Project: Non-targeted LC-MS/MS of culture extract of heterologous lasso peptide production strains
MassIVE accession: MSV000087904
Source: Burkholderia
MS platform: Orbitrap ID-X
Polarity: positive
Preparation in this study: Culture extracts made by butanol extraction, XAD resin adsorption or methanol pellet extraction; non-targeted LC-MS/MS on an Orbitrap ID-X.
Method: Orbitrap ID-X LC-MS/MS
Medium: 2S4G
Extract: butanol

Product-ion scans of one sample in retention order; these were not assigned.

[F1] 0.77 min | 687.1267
483.1636|22%
415.1769|44%
373.1574|4%
219.0830|100%
159.0505|4%

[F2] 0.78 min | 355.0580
219.0832|100%
185.0522|3%
180.8945|6%
177.0610|12%
164.9206|3%
159.0505|31%
110.0711|4%
86.9929|3%
70.0649|3%
62.9815|4%

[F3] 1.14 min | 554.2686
352.2017|48%
334.1909|25%
312.1703|69%
255.1477|88%
226.0845|23%
212.1414|18%
203.1046|32%
140.0829|20%
127.0875|27%
110.0720|100%

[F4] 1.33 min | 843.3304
448.1515|29%
389.0781|47%
388.1308|31%
329.0563|87%
275.0461|22%
264.1448|47%
258.0432|23%
246.1341|100%
210.1129|27%
200.1285|23%

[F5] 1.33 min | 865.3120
470.1314|51%
411.0590|17%
410.1112|100%
351.0374|49%
339.0373|14%
297.0271|8%
286.1264|11%
280.0246|55%
279.0171|6%
267.0165|16%

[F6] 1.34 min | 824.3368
561.1976|12%
501.1760|100%
372.0975|13%
371.0903|91%
339.1606|13%
313.0121|6%
270.0302|8%
245.1499|16%
226.0766|8%
132.0656|9%

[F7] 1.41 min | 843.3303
448.1500|31%
389.0772|54%
388.1300|29%
329.0557|87%
264.1443|35%
258.0426|24%
246.1337|100%
228.1233|23%
210.1126|37%
200.1283|18%

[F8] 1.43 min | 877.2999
614.1659|15%
554.1440|5%
423.0511|8%
329.0570|9%
298.1161|14%
277.9985|8%
264.1452|6%
260.1249|6%
246.1343|16%
152.0568|100%

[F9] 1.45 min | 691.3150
428.1782|6%
410.1686|3%
353.1463|5%
264.1447|25%
260.1248|4%
246.1342|100%
228.1237|27%
218.1393|14%
200.1286|28%
157.0975|4%

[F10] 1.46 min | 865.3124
470.1320|58%
411.0596|19%
410.1115|100%
351.0376|52%
339.0376|17%
297.0273|8%
286.1266|11%
280.0247|66%
267.0168|18%
235.0268|9%

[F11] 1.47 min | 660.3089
397.1719|3%
266.1134|2%
264.1441|28%
246.1336|100%
245.1132|6%
229.1184|6%
228.1231|26%
218.1388|15%
200.1281|25%
86.0963|3%

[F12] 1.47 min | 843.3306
370.1508|33%
369.1477|36%
329.0561|43%
318.0638|47%
317.1165|36%
310.0742|42%
259.0463|45%
258.0428|85%
247.1374|47%
246.1340|100%

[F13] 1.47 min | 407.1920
407.1914|47%
363.1644|100%
294.1434|34%
292.1277|73%
266.1116|97%
197.0898|16%
195.0743|39%
177.0638|4%
84.0807|11%
70.0650|4%

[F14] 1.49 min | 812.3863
417.2082|38%
398.2033|29%
357.1860|53%
355.2071|69%
337.1968|53%
303.1763|100%
302.1708|29%
286.1261|39%
226.0921|37%
189.0866|36%

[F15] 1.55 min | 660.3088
397.1719|3%
264.1444|25%
246.1339|100%
245.1135|7%
229.1185|7%
228.1235|26%
218.1391|15%
200.1283|24%
132.0654|3%
86.0966|3%

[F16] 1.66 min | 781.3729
385.2098|43%
286.1408|13%
254.1506|6%
229.1187|100%
155.0815|4%
132.0655|4%
127.0865|5%

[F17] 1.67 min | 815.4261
487.2505|5%
419.1539|100%
356.1925|14%
328.1977|9%
306.1062|15%
132.0653|5%

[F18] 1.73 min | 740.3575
469.2110|23%
451.2019|11%
398.2118|12%
283.1095|12%
272.1660|50%
244.1337|42%
215.1429|11%
187.1111|100%
155.0840|29%
127.0886|51%

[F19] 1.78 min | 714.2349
385.0851|34%
340.0870|100%
294.0819|57%
221.0139|10%
206.9979|27%
188.9875|8%
179.9870|14%
179.0030|16%
175.0082|63%
165.9714|11%

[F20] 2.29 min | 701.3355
647.3162|40%
403.2059|55%
346.1829|44%
302.1409|13%
269.1184|10%
245.1178|52%
233.0964|81%
205.1008|100%
143.0838|11%
132.0676|12%

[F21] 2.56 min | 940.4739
527.2816|13%
523.2480|24%
501.2658|44%
370.2083|100%
342.2129|65%
331.1603|46%
325.1867|14%
257.1237|21%
169.1325|14%
132.0647|17%

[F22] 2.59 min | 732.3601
433.1845|100%
433.1133|4%
415.1734|3%
369.1846|9%
320.1340|12%
263.1113|51%
199.1115|13%
171.0795|6%
166.0562|6%
127.0888|4%

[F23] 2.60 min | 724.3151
524.2245|12%
453.1863|10%
388.1912|100%
313.1571|34%
285.1617|12%
283.1137|24%
255.1178|45%
242.1183|54%
171.0795|29%
143.0840|11%

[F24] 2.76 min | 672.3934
387.2246|47%
369.2137|4%
341.2186|6%
286.1769|14%
256.1296|5%
229.1551|100%
183.1495|5%
155.0816|5%
127.0867|8%

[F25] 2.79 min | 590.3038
349.1951|40%
348.1921|17%
271.1294|14%
236.1114|44%
235.1081|50%
208.1164|14%
207.1132|19%
190.0903|40%
189.0871|100%
86.0600|16%

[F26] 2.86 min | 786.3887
433.1756|100%
369.1776|7%
320.1279|10%
263.1062|39%
258.1451|5%
240.1346|12%
199.1078|8%
171.0765|5%
166.0533|5%
143.1179|8%

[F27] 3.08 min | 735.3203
681.3011|24%
550.2407|31%
522.2449|20%
472.2285|8%
403.1696|21%
233.0965|31%
223.1118|7%
205.1008|100%
205.0768|6%
108.0461|6%

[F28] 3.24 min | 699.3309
647.3522|11%
378.2101|27%
360.1986|13%
279.1394|21%
270.1500|100%
261.1283|17%
251.1436|11%
173.0951|26%
155.0840|15%
116.0723|19%

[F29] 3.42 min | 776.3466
722.3118|24%
550.2287|48%
522.2334|30%
472.2184|9%
403.1614|29%
346.1396|5%
233.0920|33%
223.1076|6%
205.0970|100%
173.0919|8%

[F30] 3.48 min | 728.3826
674.3688|41%
403.2087|44%
359.2017|17%
346.1850|46%
329.1963|18%
272.1678|15%
233.0979|86%
205.1021|100%
155.0851|16%
127.0894|13%

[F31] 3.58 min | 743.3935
426.2826|39%
398.2868|35%
327.2111|20%
318.1376|100%
313.1950|21%
299.2154|13%
197.1694|16%
171.0803|19%
129.1050|15%
86.0618|18%

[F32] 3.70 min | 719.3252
665.3073|20%
550.2405|35%
522.2448|22%
472.2284|8%
421.1806|15%
403.1696|23%
233.0965|31%
223.1118|7%
221.1324|11%
205.1008|100%

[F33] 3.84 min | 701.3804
531.2910|72%
399.2348|100%
272.1313|31%
229.1603|76%
183.1536|28%
171.0804|34%
155.0850|38%
127.0893|30%
86.0982|20%
86.0618|20%

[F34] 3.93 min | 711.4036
580.3571|100%
562.3455|56%
552.3617|47%
410.2483|54%
382.2527|47%
311.1776|60%
283.1822|96%
270.1498|52%
212.1068|51%
155.0840|70%

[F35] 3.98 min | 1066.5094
562.2870|100%
490.2368|38%
489.2340|55%
431.2289|35%
403.2346|40%
373.2081|21%
318.1445|26%
284.1601|24%
229.1539|22%
171.0755|24%

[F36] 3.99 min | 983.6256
490.2373|4%
489.2339|8%
445.3138|4%
427.3033|100%
409.2928|44%
367.2703|14%
212.1755|4%
142.0971|2%
141.1131|2%
99.0913|10%

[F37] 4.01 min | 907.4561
489.2342|100%
401.1353|12%
353.2186|15%
263.1395|3%
220.0972|17%
217.2028|2%

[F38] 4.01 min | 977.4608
489.2330|100%
401.1343|12%
353.2179|16%
220.0968|17%
217.2023|3%
137.0233|2%

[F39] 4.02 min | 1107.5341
489.2334|100%
488.2493|31%
460.2549|13%
415.2193|25%
401.1347|12%
353.2180|16%
284.1609|21%
220.0969|17%
188.1030|8%
171.0764|20%

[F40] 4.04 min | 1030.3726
542.3381|5%
542.1453|100%
524.1343|11%
489.2338|12%
454.0458|14%
426.0513|13%
414.0516|6%
390.1119|4%
286.1768|4%
229.1548|9%

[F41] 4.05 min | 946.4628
490.2361|8%
489.2332|100%
458.2394|6%
401.1345|13%
359.1713|2%
353.2179|15%
302.1503|9%
220.0968|18%
217.2027|2%

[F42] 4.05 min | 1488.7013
1000.4717|97%
982.4608|19%
972.4772|9%
489.2336|100%
488.2167|8%
485.2708|7%
460.2221|12%
401.1348|12%
353.2179|14%
220.0967|16%

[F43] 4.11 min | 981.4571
981.4633|2%
492.2439|4%
491.2407|7%
490.2374|7%
489.2335|100%
401.1347|12%
353.2181|16%
220.0971|17%
217.2026|2%

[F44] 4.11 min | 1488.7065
1000.4755|92%
982.4659|18%
972.4835|9%
489.2339|100%
488.2186|8%
485.2725|7%
460.2224|11%
401.1362|10%
353.2181|16%
220.0965|16%

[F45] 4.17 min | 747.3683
616.3254|58%
588.3297|31%
415.2304|79%
284.1679|80%
260.1307|31%
188.1080|28%
171.0804|100%
120.0834|46%
86.0982|23%
86.0618|21%

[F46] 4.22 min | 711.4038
483.2658|24%
426.2437|35%
408.2327|25%
387.2321|30%
297.1980|49%
229.1590|100%
212.1068|51%
172.1110|27%
155.0840|45%
127.0886|46%

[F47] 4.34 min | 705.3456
651.3266|43%
389.1898|42%
332.1667|48%
320.1667|12%
263.1439|21%
233.0963|77%
223.1117|7%
205.1007|100%
155.0839|10%
127.0885|13%

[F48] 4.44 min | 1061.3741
532.1916|83%
531.1894|87%
514.1815|70%
513.1788|74%
444.0926|29%
443.0904|40%
416.0981|64%
415.0956|100%
398.0794|16%
397.0851|17%

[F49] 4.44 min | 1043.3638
1043.3578|47%
955.2582|34%
756.0909|8%
716.0977|7%
531.1894|54%
513.1788|100%
495.1682|21%
443.0903|27%
415.0958|51%
397.0851|18%

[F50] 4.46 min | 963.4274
531.1893|100%
513.1789|85%
495.1684|14%
443.0904|39%
433.2448|10%
415.0957|88%
398.0691|8%
397.0854|12%
332.0216|9%
263.1388|13%

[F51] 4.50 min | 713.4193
426.2797|37%
398.2845|36%
327.2091|22%
288.1611|100%
286.1817|25%
229.1590|66%
171.0794|22%
129.1042|20%
86.0976|25%
86.0612|24%

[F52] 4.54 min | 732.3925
732.3979|43%
433.2169|100%
320.1665|16%
263.1439|85%
171.0792|26%
155.0838|11%
127.0886|11%
120.0826|12%
86.0976|21%
86.0611|11%

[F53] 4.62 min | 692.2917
601.2491|100%
600.2453|9%
591.2649|11%
465.2323|44%
464.2295|17%
398.1544|26%
397.1511|18%
208.0726|11%
123.0435|21%
84.0803|20%

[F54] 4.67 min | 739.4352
383.2369|100%
339.2094|7%
286.1821|18%
258.1498|7%
240.1389|20%
229.1590|54%
171.1159|5%
155.0840|10%
143.1202|14%
127.0886|7%

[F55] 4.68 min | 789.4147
789.4116|12%
433.2096|100%
339.2033|8%
320.1610|11%
263.1391|66%
258.1448|8%
240.1343|22%
171.1124|5%
171.0760|12%
143.1173|14%

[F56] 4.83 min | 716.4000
665.3425|42%
403.2059|39%
346.1829|39%
320.1667|10%
263.1440|19%
233.0965|85%
205.1008|100%
171.0793|15%
155.0840|12%
127.0886|13%

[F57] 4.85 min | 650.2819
600.2453|89%
537.2509|10%
464.2287|100%
337.1179|6%
336.1336|12%
317.1128|10%
283.0713|5%
110.0706|5%
86.0958|5%
84.0801|10%

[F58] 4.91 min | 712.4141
599.3417|47%
439.2543|97%
320.1779|41%
229.1590|100%
223.1231|28%
217.1374|20%
183.1273|44%
180.0798|28%
141.1044|43%
86.0976|21%

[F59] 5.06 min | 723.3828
422.2488|52%
382.1801|56%
359.1783|53%
337.2302|76%
311.1415|82%
302.1562|85%
229.1592|64%
183.1524|82%
155.0840|100%
127.0886|65%

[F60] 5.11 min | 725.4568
611.4072|100%
498.3216|66%
413.2481|34%
399.2515|46%
398.2486|34%
382.2245|34%
270.1866|58%
228.1386|88%
129.1042|33%
86.0977|51%

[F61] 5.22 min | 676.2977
584.2501|100%
448.2342|81%
415.1613|5%
397.1509|17%
244.1077|6%
234.1232|7%
192.0776|5%
151.0497|6%
107.0486|6%
84.0803|15%

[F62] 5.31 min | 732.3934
601.3475|47%
573.3521|25%
415.2278|92%
284.1665|95%
188.1067|18%
171.0796|100%
143.0840|19%
132.0677|19%
120.0827|59%
86.0978|26%

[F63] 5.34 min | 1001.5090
984.4880|100%
966.4771|22%
956.4919|18%
513.2704|22%
495.2598|14%
485.2754|27%
472.2262|13%
444.2317|25%
359.1412|13%
171.0774|12%

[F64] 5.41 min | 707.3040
543.2921|11%
352.1361|20%
324.1405|19%
302.1559|100%
302.1141|5%
247.0971|7%
229.0863|5%
210.0952|10%
205.1010|7%
188.0740|5%

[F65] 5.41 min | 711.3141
575.3091|76%
575.2014|3%
459.2121|6%
421.2319|3%
394.1477|100%
394.0860|4%
394.0582|3%
376.1371|15%
350.1564|10%
84.0819|5%

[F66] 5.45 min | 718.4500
586.2785|94%
473.3216|53%
326.2497|65%
261.1647|46%
233.1693|48%
227.1797|100%
199.1840|96%
120.0826|47%
86.0976|97%
84.0819|44%

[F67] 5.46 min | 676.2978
584.2501|100%
448.2342|67%
415.1610|4%
397.1510|13%
302.1497|5%
244.1075|4%
234.1234|5%
192.0775|4%
107.0485|6%
84.0803|8%

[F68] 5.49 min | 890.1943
473.0590|2%
472.0559|100%
426.0512|32%
408.0410|3%
342.9774|4%
325.9511|13%
291.0432|15%

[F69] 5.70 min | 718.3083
664.3825|24%
586.2778|100%
450.2593|32%
383.1322|37%
261.1645|45%
251.0861|23%
129.1042|37%
120.0826|24%
86.0976|54%
84.0819|46%

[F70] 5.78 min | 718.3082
586.2820|100%
450.2621|32%
437.1829|22%
383.1346|39%
322.1634|25%
296.1838|17%
253.1035|17%
251.0879|22%
129.1051|23%
84.0826|18%

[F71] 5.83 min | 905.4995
472.2432|100%
472.0592|2%
456.2487|96%
438.2385|2%
353.2205|2%
309.1798|28%
263.1737|4%
196.0949|4%

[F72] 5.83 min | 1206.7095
1206.6987|25%
1050.6167|15%
769.4445|100%
664.4045|7%
636.4091|5%
494.2968|6%
407.2660|12%
294.1813|14%
169.0967|11%
141.1015|7%

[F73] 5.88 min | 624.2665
400.1506|24%
337.2274|3%
225.1234|63%
220.0970|25%
208.0968|22%
153.0658|3%
137.0234|7%
136.0393|21%
89.1072|3%
84.0807|100%

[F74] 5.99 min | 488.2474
470.2562|2%
456.2492|100%
438.2385|6%
301.1541|2%
263.1741|11%
237.0748|2%
172.0430|8%
126.0374|3%
72.0807|3%
70.0651|4%

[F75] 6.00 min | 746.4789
692.3040|43%
633.4070|91%
587.4003|24%
520.3206|100%
431.2376|28%
421.2522|21%
295.2164|13%
242.1206|22%
150.0937|24%
84.0820|60%

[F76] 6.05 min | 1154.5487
1136.5750|5%
641.2803|100%
640.3113|7%
624.2497|6%
552.1941|6%
505.2621|13%
496.2814|5%
389.1645|7%
360.1383|10%
159.0927|10%

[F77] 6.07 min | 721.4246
721.4211|60%
703.4269|41%
590.3428|43%
535.3349|74%
422.2492|100%
365.2257|57%
337.2304|62%
183.1526|54%
155.0842|67%
84.0820|49%

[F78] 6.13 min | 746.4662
597.3696|15%
484.2858|17%
415.2632|21%
302.1563|72%
284.1664|62%
173.1314|17%
171.0796|16%
159.0945|38%
86.0977|100%
84.0820|51%

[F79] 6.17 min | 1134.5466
1080.5249|18%
862.3953|36%
763.3291|18%
729.4002|73%
511.2715|33%
412.2033|100%
352.1331|39%
324.1379|30%
284.1428|62%
256.1472|35%

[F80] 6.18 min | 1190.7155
963.5835|8%
682.4131|100%
584.2499|10%
509.3081|9%
481.3128|6%
407.2664|10%
396.2253|5%
294.1817|11%
197.1280|6%
169.0969|9%

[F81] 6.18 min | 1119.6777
1119.6710|17%
963.5856|13%
682.4130|100%
438.2716|7%
407.2659|10%
294.1815|11%
197.1281|5%
169.1332|5%
169.0968|10%
141.1019|5%

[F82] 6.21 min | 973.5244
955.5073|15%
688.3988|14%
670.3864|36%
587.3486|14%
424.2854|36%
378.2080|15%
311.2001|100%
293.1893|35%
210.1508|43%
169.0986|16%

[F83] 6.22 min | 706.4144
632.2466|11%
523.3348|13%
428.2594|17%
410.2487|15%
400.2641|11%
240.1389|23%
173.1315|12%
159.0944|21%
143.1204|16%
86.0977|100%

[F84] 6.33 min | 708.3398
648.3131|4%
572.3349|100%
444.2369|3%
375.1792|6%
333.0852|5%
240.1430|7%
183.1525|4%
120.0828|4%
86.0977|7%
84.0820|11%

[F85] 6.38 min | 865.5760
865.5657|7%
734.4803|9%
653.4229|100%
621.3985|9%
522.3285|12%
494.3342|7%
409.2455|17%
381.2506|7%
296.1607|14%
294.1815|9%

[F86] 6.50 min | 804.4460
480.2769|16%
462.2667|100%
337.2523|38%
319.2417|13%
289.1550|6%
257.1646|8%
227.1430|8%
205.0969|10%
188.0703|12%
126.0215|11%

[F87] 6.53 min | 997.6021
482.3103|70%
464.2994|52%
462.2674|56%
446.2899|42%
428.2799|55%
410.2696|98%
335.2365|100%
317.2263|22%
255.2104|92%
253.1949|30%

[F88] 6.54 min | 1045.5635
462.2665|19%
425.2759|10%
381.1643|12%
380.1609|18%
284.1109|17%
283.1081|42%
256.1160|37%
255.1126|100%
229.1548|18%
227.1179|27%

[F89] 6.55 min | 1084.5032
1066.4916|3%
1048.4812|3%
1030.4702|3%
551.1990|100%
536.1753|5%
533.1884|52%
518.1647|3%
516.1854|2%
515.1796|17%
500.1539|4%

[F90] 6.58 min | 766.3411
635.2822|82%
607.2874|100%
499.2661|43%
471.2714|97%
454.2451|42%
426.2505|66%
355.1764|61%
343.1765|38%
326.1501|41%
132.0652|33%

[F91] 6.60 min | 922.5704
498.2869|8%
480.2767|21%
462.2666|100%
337.2520|36%
319.2421|11%
227.1428|5%
213.1633|3%
209.1316|4%
208.0629|4%
126.0214|7%

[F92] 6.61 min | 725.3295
626.2732|3%
589.3254|99%
571.3121|3%
518.2476|4%
473.2273|41%
408.1643|100%
408.0984|5%
407.1813|7%
86.0977|4%
84.0820|4%

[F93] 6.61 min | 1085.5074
1067.4973|6%
1049.4896|10%
1031.4779|7%
570.2207|14%
552.2056|100%
551.2023|86%
534.1965|81%
533.1915|44%
516.1879|92%
515.1823|16%

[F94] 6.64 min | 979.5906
464.2715|27%
463.2708|33%
462.2679|47%
446.2899|26%
428.2796|28%
410.2698|73%
337.2524|24%
335.2371|100%
317.2269|17%
253.1590|13%

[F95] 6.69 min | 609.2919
538.2167|4%
473.2754|8%
357.1807|28%
345.1812|8%
338.2313|9%
319.2016|34%
274.1073|22%
129.1018|8%
128.0703|5%
84.0804|100%

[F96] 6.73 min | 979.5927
498.2879|9%
480.2773|24%
464.3003|11%
462.2670|100%
446.2903|18%
428.2800|10%
337.2524|30%
335.2367|13%
319.2421|11%
126.0217|7%

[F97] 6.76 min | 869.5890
464.3007|65%
446.2933|100%
428.2827|55%
410.2726|35%
406.2976|21%
388.2872|19%
370.2772|18%
353.2491|64%
335.2388|86%
317.2286|19%

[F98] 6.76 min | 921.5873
498.2881|11%
480.2773|26%
462.2671|100%
406.2958|12%
389.1868|6%
353.2472|7%
337.2525|31%
335.2368|5%
319.2420|12%
126.0217|6%

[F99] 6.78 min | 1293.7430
1050.6118|7%
769.6055|5%
769.4459|100%
664.4031|12%
494.2960|5%
407.2664|12%
395.1931|8%
324.1553|7%
294.1816|15%
169.1335|5%

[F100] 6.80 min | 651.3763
651.3823|70%
515.3641|100%
379.3475|67%
336.1949|3%
220.0990|4%
180.1761|5%
163.1493|3%
129.1031|4%
84.0812|15%

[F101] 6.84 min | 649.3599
649.3601|54%
513.3436|100%
513.1629|6%
377.3281|79%
336.1915|3%
229.1545|3%
220.0969|4%
178.1588|10%
129.1017|2%
84.0803|19%

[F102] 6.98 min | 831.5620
501.3058|6%
427.2675|41%
405.2628|5%
387.2544|24%
369.2430|100%
351.2317|21%
323.2383|5%
287.1756|13%
270.1495|16%
229.0967|7%

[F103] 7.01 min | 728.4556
579.3622|18%
466.2751|22%
397.2537|20%
296.2029|29%
284.1663|87%
266.1552|24%
256.1703|33%
201.1270|21%
173.1314|27%
86.0977|100%

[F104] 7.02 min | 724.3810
664.3723|74%
442.2678|54%
332.1194|58%
316.2334|58%
268.1595|71%
208.1369|32%
188.0740|34%
159.0944|100%
154.0889|38%
98.0615|40%

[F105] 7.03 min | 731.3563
597.2653|8%
596.3538|100%
595.3508|18%
468.2560|11%
461.2462|28%
460.2435|15%
350.1567|19%
332.1455|9%
279.0819|19%
84.0819|11%

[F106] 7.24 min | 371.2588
371.2559|98%
353.2478|100%
253.1953|51%
211.1483|46%
159.1167|66%
157.1010|50%
145.1010|60%
107.0853|44%
95.0852|54%
81.0696|46%

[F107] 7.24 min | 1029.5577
1029.5546|14%
498.2902|81%
496.2570|21%
480.2800|100%
478.2465|90%
462.2638|10%
355.2643|48%
337.2542|49%
319.2436|16%
309.2590|46%

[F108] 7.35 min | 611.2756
611.2757|8%
537.2388|8%
519.2274|49%
501.2168|100%
483.2065|20%
475.2377|8%
455.2119|8%
437.2023|7%
425.2015|9%
84.0804|8%

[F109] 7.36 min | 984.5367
984.5372|39%
966.5253|15%
519.2869|30%
519.2252|44%
501.2174|86%
483.2068|96%
437.2015|14%
430.2960|100%
412.2854|45%
337.2524|24%

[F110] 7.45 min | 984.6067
519.2276|76%
504.2043|14%
501.2168|100%
483.2060|62%
465.1965|9%
448.3041|7%
430.2957|25%
412.2852|53%
337.2520|20%
319.2415|8%

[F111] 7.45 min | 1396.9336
466.3158|29%
448.3056|24%
430.2957|53%
412.2851|100%
337.2524|33%
319.2421|14%
227.1431|4%
213.1639|3%
209.1326|5%
158.0811|3%

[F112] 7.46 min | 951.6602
468.3219|42%
467.3191|38%
432.3017|47%
431.2988|54%
430.2957|26%
415.2944|30%
414.2913|79%
413.2882|100%
412.2851|53%
338.2557|36%

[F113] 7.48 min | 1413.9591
931.6240|21%
466.3161|80%
448.3060|33%
430.2959|61%
412.2855|100%
337.2523|30%
319.2422|10%
227.1427|3%
209.1322|3%
158.0808|3%

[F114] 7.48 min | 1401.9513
468.3223|29%
432.3017|35%
431.2990|54%
430.2956|28%
415.2948|32%
414.2915|81%
413.2887|100%
412.2855|56%
338.2558|37%
337.2523|28%

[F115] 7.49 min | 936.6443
433.3045|38%
432.3017|41%
431.2987|35%
416.2977|35%
415.2945|70%
414.2912|100%
413.2883|75%
412.2852|31%
339.2590|44%
338.2553|44%

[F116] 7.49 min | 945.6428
480.3317|31%
462.3217|26%
444.3115|39%
426.3012|100%
412.2854|9%
408.2916|6%
337.2527|27%
319.2423|12%
213.1637|4%
172.0967|6%

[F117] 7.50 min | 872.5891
466.3150|11%
448.3051|15%
430.2953|48%
412.2847|100%
372.2896|12%
354.2788|28%
337.2522|53%
319.2420|21%
227.1428|8%
209.1324|8%

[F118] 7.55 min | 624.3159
570.2878|43%
337.2525|80%
319.2422|28%
316.0850|11%
234.0432|100%
227.1431|12%
223.1807|13%
213.1638|9%
209.1326|12%
84.0806|12%
